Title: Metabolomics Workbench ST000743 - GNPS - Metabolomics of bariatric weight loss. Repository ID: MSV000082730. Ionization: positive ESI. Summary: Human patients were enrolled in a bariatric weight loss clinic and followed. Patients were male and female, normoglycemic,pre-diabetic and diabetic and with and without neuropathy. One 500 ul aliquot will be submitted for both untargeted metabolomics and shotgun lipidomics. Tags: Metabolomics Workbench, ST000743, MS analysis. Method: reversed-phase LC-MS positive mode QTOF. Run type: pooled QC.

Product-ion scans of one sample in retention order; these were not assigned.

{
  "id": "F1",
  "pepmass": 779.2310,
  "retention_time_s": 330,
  "moz": [184.0731, 356.0712, 357.0697, 371.1017, 372.1024, 373.0998, 431.0897, 432.0848, 744.1971, 779.2317],
  "I": [21, 8, 7, 6, 9, 8, 6, 6, 12, 100]
}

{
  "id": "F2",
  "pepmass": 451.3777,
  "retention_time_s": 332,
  "moz": [59.0622, 165.0906, 179.1085, 251.1635, 279.1949, 293.2187, 373.3070, 391.3296, 409.3338, 433.4038],
  "I": [40, 24, 31, 21, 43, 21, 31, 61, 100, 21]
}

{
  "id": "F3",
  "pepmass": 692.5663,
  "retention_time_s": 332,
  "moz": [125.0000, 184.0726, 185.0775, 186.0768, 301.1404, 302.1426, 413.2659, 414.2706, 657.3795],
  "I": [3, 100, 25, 24, 22, 15, 39, 60, 4]
}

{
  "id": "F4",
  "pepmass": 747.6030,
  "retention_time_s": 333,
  "moz": [184.0735, 465.3395, 469.3259, 491.3630, 689.5609, 729.5796, 729.6530, 745.1677, 745.2242, 747.6006],
  "I": [28, 1, 1, 1, 31, 3, 1, 1, 1, 100]
}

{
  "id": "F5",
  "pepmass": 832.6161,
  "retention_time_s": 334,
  "moz": [184.0722, 429.2590, 647.4394, 695.3802, 730.5510, 731.5399, 750.5743, 772.5152, 774.5679, 786.5875],
  "I": [29, 5, 6, 7, 4, 37, 9, 8, 100, 8]
}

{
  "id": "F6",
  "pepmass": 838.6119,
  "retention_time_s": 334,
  "moz": [184.0730, 570.4727, 694.4246, 753.5108, 753.5500, 780.5573, 838.6015],
  "I": [10, 2, 1, 2, 4, 100, 29]
}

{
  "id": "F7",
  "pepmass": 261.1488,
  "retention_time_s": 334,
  "moz": [98.9763, 99.9763, 139.9980, 141.0035, 159.0205, 261.1464],
  "I": [70, 10, 17, 17, 6, 100]
}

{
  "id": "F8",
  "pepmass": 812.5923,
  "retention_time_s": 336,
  "moz": [184.0724, 752.5207, 754.5393, 812.5809],
  "I": [11, 3, 100, 35]
}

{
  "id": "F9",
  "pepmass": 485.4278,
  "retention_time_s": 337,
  "moz": [59.0622, 324.3247, 468.4473, 485.4340],
  "I": [26, 1, 10, 100]
}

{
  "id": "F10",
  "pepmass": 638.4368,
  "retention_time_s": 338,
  "moz": [88.1124, 223.0538, 271.2064, 279.1151, 335.1730, 453.1194, 509.1916, 565.2516, 621.3143, 638.4355],
  "I": [8, 2, 2, 3, 3, 4, 18, 14, 100, 52]
}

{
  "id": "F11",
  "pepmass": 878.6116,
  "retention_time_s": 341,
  "moz": [264.2701, 518.4940, 536.5060, 554.5182, 601.5210, 695.4946, 818.5018, 819.4910, 860.6136, 861.5534],
  "I": [10, 26, 76, 9, 93, 28, 29, 34, 100, 20]
}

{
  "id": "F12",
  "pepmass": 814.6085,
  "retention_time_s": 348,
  "moz": [184.0737, 756.5582, 814.6067],
  "I": [11, 100, 28]
}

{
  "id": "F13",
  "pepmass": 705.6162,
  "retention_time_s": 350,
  "moz": [86.0974, 124.9999, 184.0729, 185.0759, 186.0777, 687.5726, 703.3323],
  "I": [2, 5, 100, 58, 31, 12, 6]
}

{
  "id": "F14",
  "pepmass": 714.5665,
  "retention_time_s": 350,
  "moz": [184.0732, 502.5093, 520.5020, 542.4899, 573.4899, 666.4839, 685.0283, 703.5728, 704.5761],
  "I": [31, 2, 4, 16, 61, 30, 1, 100, 1]
}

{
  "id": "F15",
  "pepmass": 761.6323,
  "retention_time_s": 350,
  "moz": [184.0732, 703.5754, 761.6284],
  "I": [21, 100, 20]
}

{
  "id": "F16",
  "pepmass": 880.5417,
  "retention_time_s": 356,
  "moz": [603.5358, 820.5108, 863.5585],
  "I": [100, 1, 19]
}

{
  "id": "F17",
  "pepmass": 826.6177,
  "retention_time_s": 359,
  "moz": [184.0733, 627.5363, 643.4587, 643.4895, 643.5391, 766.5219, 767.4495, 767.4788, 768.5519, 808.5893],
  "I": [24, 6, 2, 2, 1, 2, 3, 2, 100, 1]
}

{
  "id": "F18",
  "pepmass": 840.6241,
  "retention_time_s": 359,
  "moz": [184.0734, 782.5719, 840.6227],
  "I": [10, 100, 25]
}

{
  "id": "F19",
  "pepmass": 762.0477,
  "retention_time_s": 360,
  "moz": [184.0740, 478.3321, 528.5270, 546.5254, 568.5120, 621.4775, 692.5164, 703.5772, 751.5717, 762.0479],
  "I": [6, 3, 3, 3, 5, 3, 8, 19, 4, 100]
}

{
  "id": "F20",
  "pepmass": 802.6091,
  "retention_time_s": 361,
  "moz": [184.0739, 219.1758, 220.1791, 597.4924, 619.4679, 743.4695, 744.5538, 785.5338],
  "I": [17, 12, 5, 4, 41, 40, 100, 4]
}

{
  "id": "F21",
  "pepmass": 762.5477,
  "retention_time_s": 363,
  "moz": [184.0718, 579.4813, 600.5507, 621.4908, 703.4779, 703.5066, 704.5789, 754.5228, 754.5613, 756.5543],
  "I": [29, 15, 9, 100, 8, 8, 67, 8, 14, 15]
}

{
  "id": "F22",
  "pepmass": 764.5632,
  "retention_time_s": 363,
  "moz": [184.0729, 337.2732, 339.2881, 579.5428, 623.5050, 706.5399, 706.5984, 764.5537],
  "I": [12, 1, 2, 1, 37, 5, 2, 100]
}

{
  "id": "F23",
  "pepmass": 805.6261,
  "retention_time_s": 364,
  "moz": [184.0728, 600.5134, 621.4850, 622.4890, 732.5678, 746.4828, 782.5734, 787.6129, 804.0157, 805.6190],
  "I": [21, 1, 1, 5, 1, 7, 3, 1, 1, 100]
}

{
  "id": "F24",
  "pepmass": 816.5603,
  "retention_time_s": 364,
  "moz": [184.0721, 627.5266, 758.5668, 758.6107, 804.5494, 806.5632, 806.5964, 807.5738, 808.5844, 809.5928],
  "I": [47, 21, 15, 8, 9, 30, 19, 100, 84, 39]
}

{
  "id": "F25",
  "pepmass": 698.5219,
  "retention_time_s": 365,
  "moz": [119.0856, 413.3272, 547.4023, 561.3795, 681.4747],
  "I": [17, 3, 5, 2, 100]
}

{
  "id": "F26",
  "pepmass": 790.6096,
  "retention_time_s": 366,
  "moz": [184.0724, 649.5260, 732.5551],
  "I": [16, 2, 100]
}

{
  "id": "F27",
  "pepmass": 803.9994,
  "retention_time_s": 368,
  "moz": [184.0725, 185.0756, 621.4786, 745.4621, 745.4951, 745.5518, 782.5723, 782.6043, 783.5803, 784.5823],
  "I": [100, 12, 10, 9, 12, 4, 56, 10, 87, 42]
}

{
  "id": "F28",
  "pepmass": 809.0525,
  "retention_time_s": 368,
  "moz": [86.0965, 124.9994, 184.0733, 185.0762, 186.0774, 805.9984],
  "I": [2, 4, 100, 22, 9, 3]
}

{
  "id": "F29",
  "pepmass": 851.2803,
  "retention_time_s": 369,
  "moz": [341.0214, 355.0707, 356.0726, 371.1019, 372.1030, 429.0921, 430.0911, 445.1214, 446.1225, 816.2156],
  "I": [26, 100, 68, 71, 59, 32, 33, 40, 42, 83]
}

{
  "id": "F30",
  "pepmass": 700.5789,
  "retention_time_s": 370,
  "moz": [252.2687, 264.2691, 282.2793, 490.4975, 502.4999, 504.5177, 520.5089, 538.5209, 682.5632, 700.5736],
  "I": [3, 38, 3, 2, 12, 3, 50, 7, 100, 49]
}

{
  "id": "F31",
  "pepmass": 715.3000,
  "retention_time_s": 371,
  "moz": [184.0738, 237.2173, 573.4667, 574.4964, 600.4998],
  "I": [31, 2, 3, 100, 9]
}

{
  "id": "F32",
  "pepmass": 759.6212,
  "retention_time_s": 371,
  "moz": [86.0975, 125.0000, 184.0728, 184.9623, 185.0755, 496.3416, 497.3431, 503.3343, 576.5073, 757.1526],
  "I": [4, 9, 100, 3, 44, 3, 4, 2, 3, 16]
}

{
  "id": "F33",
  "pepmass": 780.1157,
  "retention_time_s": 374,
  "moz": [146.9816, 184.0728, 185.0761, 575.5062, 597.4880, 721.4828, 758.5741, 759.5713, 760.5811, 761.5733],
  "I": [2, 39, 5, 6, 20, 26, 63, 100, 53, 2]
}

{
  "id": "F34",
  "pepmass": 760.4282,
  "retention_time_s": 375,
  "moz": [86.0975, 124.9999, 184.0731, 185.0758, 186.0777, 497.3441, 498.3483, 758.1537],
  "I": [3, 7, 100, 53, 28, 2, 2, 9]
}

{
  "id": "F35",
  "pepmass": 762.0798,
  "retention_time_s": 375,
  "moz": [124.9996, 184.0732, 185.0762, 186.0772, 187.0816],
  "I": [4, 100, 42, 32, 5]
}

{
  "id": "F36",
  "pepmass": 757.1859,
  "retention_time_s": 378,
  "moz": [86.0994, 124.9976, 184.0734, 185.0755, 575.4896, 754.5836, 755.5467],
  "I": [2, 3, 100, 10, 3, 2, 5]
}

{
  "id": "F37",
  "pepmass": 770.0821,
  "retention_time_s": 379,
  "moz": [184.0726, 579.5336, 580.5376, 581.5422, 597.4869, 721.4819, 722.4797, 752.5496, 758.5707, 759.5742],
  "I": [11, 13, 100, 24, 3, 4, 3, 7, 29, 26]
}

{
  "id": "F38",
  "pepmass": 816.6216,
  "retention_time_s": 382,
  "moz": [184.0728, 758.5711],
  "I": [14, 100]
}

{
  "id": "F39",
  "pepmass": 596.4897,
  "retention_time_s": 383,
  "moz": [165.0908, 207.1020, 225.1120, 309.1708, 477.3933, 533.4525, 561.4630, 561.4936, 579.4685, 596.4981],
  "I": [6, 22, 20, 30, 12, 16, 19, 7, 36, 100]
}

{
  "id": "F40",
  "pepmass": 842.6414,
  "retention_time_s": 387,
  "moz": [184.0733, 784.5870, 842.6399],
  "I": [10, 100, 21]
}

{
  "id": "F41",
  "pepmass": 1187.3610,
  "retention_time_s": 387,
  "moz": [184.0723, 623.5060, 747.5081, 782.5627, 784.5895, 785.5975, 786.6160, 806.5615, 807.5670, 1187.3591],
  "I": [3, 4, 3, 2, 61, 4, 3, 100, 7, 53]
}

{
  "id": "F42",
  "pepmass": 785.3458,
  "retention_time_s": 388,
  "moz": [86.0977, 124.9998, 184.0727, 185.0754, 496.3400, 497.3445, 602.5225, 783.0861],
  "I": [3, 8, 100, 36, 2, 3, 2, 12]
}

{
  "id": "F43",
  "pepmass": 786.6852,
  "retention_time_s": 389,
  "moz": [86.0974, 124.9996, 184.0728, 185.0757, 186.0775, 784.0901],
  "I": [2, 6, 100, 54, 28, 12]
}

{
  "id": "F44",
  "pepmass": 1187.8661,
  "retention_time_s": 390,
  "moz": [184.0740, 747.4937, 753.5796, 772.6000, 784.5859, 785.5917, 806.5703, 807.5745, 809.5798, 1187.8643],
  "I": [7, 10, 5, 5, 62, 34, 88, 45, 4, 100]
}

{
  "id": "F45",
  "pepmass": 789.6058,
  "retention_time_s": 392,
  "moz": [184.0730, 185.0761, 186.0793, 584.5120, 606.4955, 729.4825, 730.4834, 731.6074, 772.5902, 784.5811],
  "I": [24, 2, 2, 2, 11, 5, 69, 100, 3, 4]
}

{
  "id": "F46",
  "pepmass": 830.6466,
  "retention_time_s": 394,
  "moz": [184.0738, 647.5014, 743.5875, 771.4947, 772.5876],
  "I": [12, 9, 2, 10, 100]
}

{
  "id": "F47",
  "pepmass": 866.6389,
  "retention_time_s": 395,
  "moz": [184.0742, 766.5563, 808.5892, 866.6399],
  "I": [9, 1, 100, 31]
}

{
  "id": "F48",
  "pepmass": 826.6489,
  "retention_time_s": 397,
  "moz": [184.0722, 768.5920, 826.6410],
  "I": [12, 100, 32]
}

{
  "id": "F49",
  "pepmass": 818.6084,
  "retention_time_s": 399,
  "moz": [184.0733, 760.5885, 815.9929, 818.6110],
  "I": [20, 62, 1, 100]
}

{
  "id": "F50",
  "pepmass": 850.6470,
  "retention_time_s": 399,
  "moz": [184.0728, 418.3675, 558.3862, 760.5948, 761.5895, 762.5720, 762.6112, 763.5924, 782.5397, 792.5936],
  "I": [14, 2, 2, 2, 4, 2, 3, 12, 3, 100]
}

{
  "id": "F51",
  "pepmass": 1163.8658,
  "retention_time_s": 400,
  "moz": [760.5844, 761.5970, 782.5739, 783.5731, 783.6039, 784.5693, 784.5950, 807.5918, 832.5820, 1163.8644],
  "I": [20, 7, 34, 19, 4, 7, 6, 6, 4, 100]
}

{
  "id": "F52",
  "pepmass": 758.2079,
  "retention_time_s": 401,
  "moz": [86.0980, 124.9998, 184.0736, 185.0765, 739.6190, 740.6136],
  "I": [1, 3, 100, 9, 1, 2]
}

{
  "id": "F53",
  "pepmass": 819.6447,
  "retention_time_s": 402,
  "moz": [184.0732, 185.0763, 760.5861, 761.5912],
  "I": [23, 3, 9, 100]
}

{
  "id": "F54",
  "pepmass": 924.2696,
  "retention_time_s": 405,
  "moz": [281.0497, 341.0208, 355.0712, 371.0999, 429.0926, 445.1241, 519.1457, 837.6140, 889.2448, 924.2761],
  "I": [4, 7, 21, 19, 16, 14, 3, 3, 13, 100]
}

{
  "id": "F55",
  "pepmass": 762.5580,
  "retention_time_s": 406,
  "moz": [124.9999, 184.0730, 185.0761, 186.0775, 385.2739, 760.1575],
  "I": [4, 100, 48, 23, 4, 10]
}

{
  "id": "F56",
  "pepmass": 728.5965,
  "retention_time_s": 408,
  "moz": [264.2691, 337.2754, 338.2786, 339.2804, 390.2731, 391.2803, 392.2827, 548.5412, 587.5312, 710.5953],
  "I": [20, 26, 38, 21, 14, 20, 16, 45, 55, 100]
}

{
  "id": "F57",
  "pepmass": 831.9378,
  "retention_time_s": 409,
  "moz": [184.0735, 627.5358, 648.5715, 649.5214, 772.5652, 772.5877, 773.5095, 786.6050, 810.5988, 811.6038],
  "I": [19, 11, 21, 88, 9, 9, 100, 9, 26, 18]
}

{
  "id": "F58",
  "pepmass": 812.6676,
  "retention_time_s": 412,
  "moz": [124.9992, 184.0721, 185.0753, 186.0770, 810.0184],
  "I": [6, 100, 53, 25, 14]
}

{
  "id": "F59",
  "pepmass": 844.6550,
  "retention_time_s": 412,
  "moz": [184.0733, 786.6031, 844.6516],
  "I": [11, 100, 28]
}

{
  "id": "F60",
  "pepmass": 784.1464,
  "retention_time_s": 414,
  "moz": [124.9996, 184.0737, 185.0754],
  "I": [2, 100, 5]
}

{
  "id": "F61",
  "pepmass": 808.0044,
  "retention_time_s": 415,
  "moz": [146.9822, 184.0736, 185.0762, 603.5396, 625.5204, 749.5120, 786.6042, 787.6114, 788.6155, 806.0056],
  "I": [8, 66, 5, 21, 74, 100, 83, 100, 33, 4]
}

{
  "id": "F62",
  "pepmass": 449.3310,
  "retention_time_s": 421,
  "moz": [59.0633, 407.3698, 407.3920],
  "I": [100, 21, 16]
}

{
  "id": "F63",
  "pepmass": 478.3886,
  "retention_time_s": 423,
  "moz": [88.0777, 88.1110],
  "I": [3, 100]
}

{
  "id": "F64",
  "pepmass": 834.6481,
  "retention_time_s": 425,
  "moz": [146.9816, 184.0735, 629.5534, 651.5350, 775.5288, 831.9340],
  "I": [7, 17, 16, 80, 100, 4]
}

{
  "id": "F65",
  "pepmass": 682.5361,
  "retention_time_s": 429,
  "moz": [133.1028, 171.1218, 269.2303, 337.2651, 337.2862, 361.2748, 647.4982, 647.5224, 665.5132, 682.5396],
  "I": [4, 5, 13, 14, 5, 50, 10, 7, 24, 100]
}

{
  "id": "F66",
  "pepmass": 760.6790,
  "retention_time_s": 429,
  "moz": [86.0975, 125.0001, 184.0733, 185.0763, 742.6316, 758.2133],
  "I": [2, 5, 100, 33, 12, 7]
}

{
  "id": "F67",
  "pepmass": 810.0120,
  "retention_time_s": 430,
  "moz": [184.0730, 626.5825, 750.5036, 750.5338, 750.5770, 784.5603, 784.5953, 785.6561, 807.6187, 807.6444],
  "I": [100, 7, 4, 3, 10, 3, 7, 3, 4, 5]
}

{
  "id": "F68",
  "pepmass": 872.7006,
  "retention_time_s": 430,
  "moz": [184.0726, 185.0773, 785.6439, 813.6213, 813.6690, 814.6240],
  "I": [27, 1, 4, 8, 1, 100]
}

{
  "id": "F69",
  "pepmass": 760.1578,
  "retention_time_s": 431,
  "moz": [86.0978, 124.9995, 184.0733, 185.0766, 741.6340, 742.6401, 758.2178],
  "I": [1, 4, 100, 11, 2, 3, 1]
}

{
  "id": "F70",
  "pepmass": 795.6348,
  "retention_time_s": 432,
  "moz": [184.0732, 185.0762, 527.3338, 653.5563, 654.5573, 793.0749],
  "I": [88, 16, 3, 6, 100, 4]
}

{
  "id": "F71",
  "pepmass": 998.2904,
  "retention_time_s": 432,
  "moz": [281.0505, 341.0179, 355.0706, 371.1030, 429.0917, 445.1205, 503.1073, 519.1392, 963.2507, 998.2932],
  "I": [5, 5, 16, 18, 13, 13, 6, 2, 14, 100]
}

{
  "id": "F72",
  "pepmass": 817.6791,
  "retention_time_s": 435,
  "moz": [184.0728, 465.3433, 634.6062, 758.5225, 758.5984, 759.6329, 761.5822, 799.6755, 811.6890, 817.6730],
  "I": [12, 2, 2, 1, 4, 19, 3, 1, 1, 100]
}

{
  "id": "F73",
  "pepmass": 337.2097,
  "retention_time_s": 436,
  "moz": [59.0629, 279.0910],
  "I": [100, 3]
}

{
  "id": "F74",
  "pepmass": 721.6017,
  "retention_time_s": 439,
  "moz": [579.5364, 580.5391],
  "I": [11, 100]
}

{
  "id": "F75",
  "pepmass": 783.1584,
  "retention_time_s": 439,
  "moz": [184.0733, 185.0777, 580.5540, 724.5668, 781.0601, 781.0867],
  "I": [100, 12, 6, 11, 4, 3]
}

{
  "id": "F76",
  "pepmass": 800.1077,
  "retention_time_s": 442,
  "moz": [125.0020, 184.0730, 185.0760, 741.4659, 751.5283, 757.5057, 788.6177, 789.6243, 790.6273, 800.1020],
  "I": [3, 100, 8, 3, 5, 3, 30, 27, 3, 7]
}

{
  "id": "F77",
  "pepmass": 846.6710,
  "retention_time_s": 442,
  "moz": [184.0738, 788.6190, 846.6604],
  "I": [11, 100, 36]
}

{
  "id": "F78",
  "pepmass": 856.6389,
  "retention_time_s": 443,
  "moz": [184.0734, 798.6365, 856.6475],
  "I": [11, 10, 100]
}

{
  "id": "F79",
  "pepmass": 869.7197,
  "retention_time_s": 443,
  "moz": [184.0733, 810.5839, 811.5970, 811.6672, 869.7173],
  "I": [17, 2, 14, 100, 18]
}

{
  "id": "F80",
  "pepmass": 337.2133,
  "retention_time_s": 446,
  "moz": [59.0620, 279.0840, 320.2954, 337.2158],
  "I": [100, 2, 1, 79]
}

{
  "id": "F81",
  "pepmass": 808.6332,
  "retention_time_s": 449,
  "moz": [184.0742, 262.2523, 610.5939, 625.5161, 625.5603, 628.6030, 749.5235, 749.5798, 790.6613, 795.6403],
  "I": [22, 14, 10, 12, 10, 45, 22, 11, 100, 8]
}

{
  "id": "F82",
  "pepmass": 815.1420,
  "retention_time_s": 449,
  "moz": [125.0007, 184.0736, 185.0758],
  "I": [3, 100, 13]
}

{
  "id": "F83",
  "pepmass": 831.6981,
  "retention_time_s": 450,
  "moz": [184.0732, 185.0765, 773.6564, 813.6797, 829.0639, 831.6964],
  "I": [23, 1, 35, 1, 1, 100]
}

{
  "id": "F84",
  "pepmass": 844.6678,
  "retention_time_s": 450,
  "moz": [184.0742, 369.3529, 639.5764, 646.6092, 661.5551, 664.6251, 682.6387, 785.5467, 786.6056, 826.6793],
  "I": [10, 2, 2, 2, 5, 11, 24, 31, 100, 1]
}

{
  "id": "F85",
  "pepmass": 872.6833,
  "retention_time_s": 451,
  "moz": [184.0736, 813.5683, 814.6348],
  "I": [13, 1, 100]
}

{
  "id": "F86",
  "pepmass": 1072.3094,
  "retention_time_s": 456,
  "moz": [281.0513, 341.0191, 355.0718, 371.1028, 429.0905, 445.1219, 503.1089, 519.1378, 1037.2750, 1072.3118],
  "I": [6, 6, 21, 21, 15, 16, 8, 3, 18, 100]
}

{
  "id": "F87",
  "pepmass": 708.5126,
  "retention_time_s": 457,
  "moz": [262.1577, 439.2062, 495.2658, 551.3303, 607.3926, 663.4568, 667.2084, 667.2227, 673.6654, 708.5143],
  "I": [1, 1, 11, 14, 17, 37, 1, 2, 2, 100]
}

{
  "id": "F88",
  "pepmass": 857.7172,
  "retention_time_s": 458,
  "moz": [184.0737, 797.6276, 799.6682, 857.7189],
  "I": [11, 1, 100, 28]
}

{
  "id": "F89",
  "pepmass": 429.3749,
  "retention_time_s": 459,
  "moz": [149.0953, 163.1095, 165.0897, 175.1163, 177.0856, 205.1243, 219.1368, 401.3427, 411.3669, 429.3758],
  "I": [4, 4, 22, 2, 4, 7, 3, 2, 4, 100]
}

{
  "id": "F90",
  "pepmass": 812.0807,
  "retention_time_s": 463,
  "moz": [184.0730, 626.5903, 627.5875, 628.5883, 751.5812, 752.5863, 776.5938, 787.6722, 788.6758, 809.6570],
  "I": [97, 14, 13, 28, 16, 52, 13, 67, 51, 100]
}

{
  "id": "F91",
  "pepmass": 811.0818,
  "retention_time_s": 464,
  "moz": [184.0738, 626.5916, 627.5866, 628.5974, 750.5795, 751.5854, 752.5859, 808.0804],
  "I": [19, 8, 62, 7, 9, 100, 14, 2]
}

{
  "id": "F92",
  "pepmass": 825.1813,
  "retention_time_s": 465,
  "moz": [184.0727, 185.0773, 642.5654, 653.6125, 766.5504, 776.5934, 777.5963, 813.6843, 814.6874, 825.1827],
  "I": [100, 7, 7, 7, 45, 20, 14, 70, 73, 19]
}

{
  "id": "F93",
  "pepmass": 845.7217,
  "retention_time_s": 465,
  "moz": [184.0737, 787.5924, 787.6715, 845.7199],
  "I": [16, 2, 100, 24]
}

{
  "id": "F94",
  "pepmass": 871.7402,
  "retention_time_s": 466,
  "moz": [184.0732, 811.6591, 812.5683, 813.6879, 871.7352],
  "I": [14, 1, 2, 100, 25]
}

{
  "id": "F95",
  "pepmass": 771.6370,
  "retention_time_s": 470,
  "moz": [184.0727, 264.2725, 612.6045, 612.6314, 630.5434, 630.6179, 630.7026, 753.6185, 753.6475, 771.6294],
  "I": [5, 1, 12, 2, 2, 48, 1, 4, 3, 100]
}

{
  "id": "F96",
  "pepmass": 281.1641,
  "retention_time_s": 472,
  "moz": [94.0358, 121.0285, 122.0314, 149.0229, 150.0261, 151.0280, 205.0878, 206.0920, 207.0912, 281.1650],
  "I": [2, 5, 3, 54, 72, 100, 2, 6, 17, 23]
}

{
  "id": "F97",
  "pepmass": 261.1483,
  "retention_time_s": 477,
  "moz": [98.9756, 99.9780, 140.0004, 158.9978, 159.9978, 160.0312, 201.0292, 220.0625, 226.1063, 244.1441],
  "I": [100, 57, 44, 44, 44, 37, 40, 25, 13, 13]
}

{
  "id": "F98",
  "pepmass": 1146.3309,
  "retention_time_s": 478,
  "moz": [281.0505, 341.0185, 355.0707, 371.1021, 429.0897, 445.1211, 503.1086, 519.1393, 1111.2939, 1146.3306],
  "I": [5, 5, 17, 17, 15, 13, 6, 3, 19, 100]
}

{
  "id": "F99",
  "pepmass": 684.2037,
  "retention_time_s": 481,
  "moz": [147.0651, 207.0335, 221.0847, 267.0006, 281.0529, 341.0196, 355.0697, 400.9881, 429.0895, 684.2051],
  "I": [1, 2, 4, 2, 3, 15, 10, 1, 27, 100]
}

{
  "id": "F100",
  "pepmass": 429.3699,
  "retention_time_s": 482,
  "moz": [163.1098, 165.0900, 177.0841, 189.1297, 191.0991, 205.1180, 219.1543, 233.1680, 275.2044, 429.3737],
  "I": [7, 22, 3, 2, 2, 3, 3, 3, 5, 100]
}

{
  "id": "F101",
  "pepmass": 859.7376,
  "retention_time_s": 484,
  "moz": [184.0723, 801.6867, 859.7275],
  "I": [13, 100, 29]
}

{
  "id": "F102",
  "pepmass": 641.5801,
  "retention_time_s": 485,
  "moz": [339.2813, 340.2925, 341.2944, 342.2959, 342.3112, 343.3121, 604.5302, 606.5456, 624.5656, 641.5820],
  "I": [11, 22, 18, 7, 8, 7, 6, 100, 9, 80]
}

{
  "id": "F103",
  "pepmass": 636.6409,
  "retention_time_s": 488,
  "moz": [59.0615, 250.2495, 264.2665, 337.2679, 339.2946, 339.3068, 600.6230, 601.5206, 618.6127, 636.6376],
  "I": [5, 10, 28, 15, 10, 8, 6, 22, 99, 100]
}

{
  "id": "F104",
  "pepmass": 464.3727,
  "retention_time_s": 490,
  "moz": [74.0978, 191.0192, 223.0671, 343.0342, 382.4041, 429.1056, 447.1121, 447.1216, 447.3669, 464.3777],
  "I": [87, 7, 8, 12, 10, 49, 20, 7, 11, 100]
}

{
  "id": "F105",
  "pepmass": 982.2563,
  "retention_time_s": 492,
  "moz": [281.0506, 297.0780, 341.0187, 355.0665, 371.1016, 429.0878, 445.1196, 519.1406, 922.6274, 982.2587],
  "I": [4, 1, 4, 15, 13, 6, 9, 2, 2, 100]
}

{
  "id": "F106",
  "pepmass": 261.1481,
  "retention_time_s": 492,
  "moz": [89.0621, 98.9774, 139.9995, 140.9997, 141.0106, 158.9903, 159.0349, 201.0251, 226.1422],
  "I": [6, 100, 32, 14, 43, 11, 34, 34, 82]
}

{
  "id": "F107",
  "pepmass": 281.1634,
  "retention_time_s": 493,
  "moz": [93.0355, 121.0279, 122.0343, 149.0235, 150.0267, 151.0281, 205.0939, 206.0913, 207.0940, 281.1660],
  "I": [2, 4, 4, 54, 78, 100, 2, 7, 16, 30]
}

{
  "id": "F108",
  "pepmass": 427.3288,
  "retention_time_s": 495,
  "moz": [162.9433, 185.1154, 185.1280, 264.2537, 264.2851, 324.3330, 418.3144, 418.3314, 418.3466, 427.3274],
  "I": [11, 4, 2, 3, 3, 4, 13, 4, 3, 100]
}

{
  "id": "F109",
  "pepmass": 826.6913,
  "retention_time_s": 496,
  "moz": [184.0725, 654.6127, 654.6514, 767.5990, 767.6188, 768.5723, 778.6114, 797.1343, 815.7006, 816.7076],
  "I": [31, 11, 2, 2, 3, 3, 26, 2, 100, 9]
}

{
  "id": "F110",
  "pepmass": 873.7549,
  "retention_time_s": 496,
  "moz": [184.0728, 815.6992, 873.7521],
  "I": [14, 100, 19]
}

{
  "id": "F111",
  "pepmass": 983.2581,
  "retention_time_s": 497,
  "moz": [355.0667, 371.1084, 372.1138, 429.0822, 430.0754, 445.1169, 837.6778, 901.6489, 901.6934, 983.2603],
  "I": [20, 9, 5, 11, 10, 10, 8, 9, 5, 100]
}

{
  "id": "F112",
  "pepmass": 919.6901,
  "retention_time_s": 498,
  "moz": [654.6176, 778.6099, 837.6812, 838.6970, 919.6849],
  "I": [5, 16, 78, 1, 100]
}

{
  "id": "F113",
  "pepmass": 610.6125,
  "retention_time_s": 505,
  "moz": [238.2570, 256.2650, 354.3649, 354.3862, 574.6010, 575.5162, 575.5477, 592.5985, 593.5922, 610.6132],
  "I": [3, 8, 3, 3, 7, 7, 4, 76, 14, 100]
}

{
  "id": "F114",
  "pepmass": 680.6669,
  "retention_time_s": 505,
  "moz": [59.0626, 264.2689, 439.2035, 495.2647, 551.3276, 575.5001, 604.6045, 607.3910, 663.4575, 680.6672],
  "I": [14, 1, 2, 9, 11, 1, 5, 13, 42, 100]
}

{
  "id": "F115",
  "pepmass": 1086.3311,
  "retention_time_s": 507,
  "moz": [355.0697, 371.1027, 429.0918, 445.1179, 503.0957, 577.1301, 900.6807, 1026.6122, 1069.6310, 1086.3292],
  "I": [8, 6, 6, 6, 5, 4, 5, 4, 5, 100]
}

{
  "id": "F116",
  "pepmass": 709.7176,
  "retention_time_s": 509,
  "moz": [59.0630, 88.1118, 236.2385, 264.2725, 604.6066, 622.6218, 664.4495, 668.2468, 671.6224, 709.7132],
  "I": [1, 14, 1, 1, 12, 5, 1, 1, 1, 100]
}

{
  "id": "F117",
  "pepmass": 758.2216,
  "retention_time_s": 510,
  "moz": [147.0658, 184.0729, 221.0835, 281.0507, 341.0170, 355.0681, 415.0341, 429.0892, 503.1063, 758.2234],
  "I": [1, 5, 3, 15, 7, 6, 6, 8, 13, 100]
}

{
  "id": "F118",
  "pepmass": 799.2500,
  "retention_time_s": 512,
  "moz": [59.0621, 184.0740, 279.1615, 337.2722, 391.2846, 392.2983, 408.3192, 740.5660, 781.6779, 799.2501],
  "I": [5, 17, 2, 2, 7, 10, 2, 3, 6, 100]
}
